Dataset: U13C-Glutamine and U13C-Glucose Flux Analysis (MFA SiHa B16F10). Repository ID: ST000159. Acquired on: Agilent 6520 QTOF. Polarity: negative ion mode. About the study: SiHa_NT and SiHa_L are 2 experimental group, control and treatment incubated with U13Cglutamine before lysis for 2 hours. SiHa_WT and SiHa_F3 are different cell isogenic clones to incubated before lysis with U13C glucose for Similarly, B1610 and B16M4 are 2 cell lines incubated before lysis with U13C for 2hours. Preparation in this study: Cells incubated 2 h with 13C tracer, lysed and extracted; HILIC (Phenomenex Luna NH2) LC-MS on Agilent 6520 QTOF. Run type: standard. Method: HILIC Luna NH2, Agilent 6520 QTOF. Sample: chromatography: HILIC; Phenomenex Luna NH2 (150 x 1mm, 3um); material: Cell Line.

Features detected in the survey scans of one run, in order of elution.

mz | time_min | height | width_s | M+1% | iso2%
388.918 | 18.90 | 9.8e2 | 4 | - | -
521.899 | 18.90 | 9.4e2 | 7 | - | -
194.940 | 18.91 | 1.9e3 | 36 | - | -
256.963 | 18.91 | 1.4e3 | 21 | - | -
420.920 | 18.91 | 1.3e3 | 20 | - | -
133.011 | 18.91 | 9.4e2 | 16 | - | -
192.074 | 18.93 | 2.1e3 | 7 | - | -
196.997 | 18.93 | 1.9e3 | 9 | - | -
263.105 | 18.93 | 1.6e3 | 9 | - | -
259.925 | 18.93 | 1.3e3 | 20 | - | -
519.330 | 18.93 | 1.2e3 | 91 | - | -
437.969 | 18.95 | 1.3e3 | 14 | - | -
956.981 | 18.95 | 1.0e3 | 7 | - | -
514.939 | 18.96 | 1.6e3 | 17 | 45 | -
438.961 | 18.96 | 1.3e3 | 23 | - | -
252.928 | 18.96 | 1.0e3 | 15 | - | -
330.907 | 18.98 | 1.1e3 | 12 | - | -
491.303 | 18.98 | 1.0e3 | 33 | - | -
477.293 | 18.98 | 1.0e3 | 14 | - | -
439.882 | 18.98 | 1.0e3 | 13 | - | -
363.206 | 18.98 | 9.7e2 | 47 | - | -
461.291 | 19.00 | 1.8e3 | 30 | - | -
291.107 | 19.00 | 1.3e3 | 14 | - | -
448.263 | 19.00 | 1.3e3 | 18 | - | -
500.850 | 19.00 | 1.1e3 | 13 | - | -
489.302 | 19.01 | 1.0e3 | 14 | - | -
432.834 | 19.03 | 1.1e3 | 14 | - | -
289.064 | 19.05 | 1.3e3 | 8 | - | -
348.922 | 19.05 | 1.0e3 | 6 | - | -
210.935 | 19.05 | 9.9e2 | 12 | - | -
196.910 | 19.06 | 1.5e3 | 13 | - | -
209.070 | 19.06 | 9.7e2 | 12 | - | -
202.058 | 19.06 | 9.3e2 | 21 | - | -
500.842 | 19.08 | 1.1e3 | 22 | - | -
194.942 | 19.10 | 2.0e3 | 9 | - | -
155.064 | 19.10 | 1.1e3 | 41 | - | -
413.828 | 19.10 | 1.1e3 | 6 | - | -
214.918 | 19.11 | 1.8e3 | 25 | - | -
146.032 | 19.11 | 1.3e3 | 38 | - | -
256.965 | 19.11 | 1.3e3 | 33 | - | -
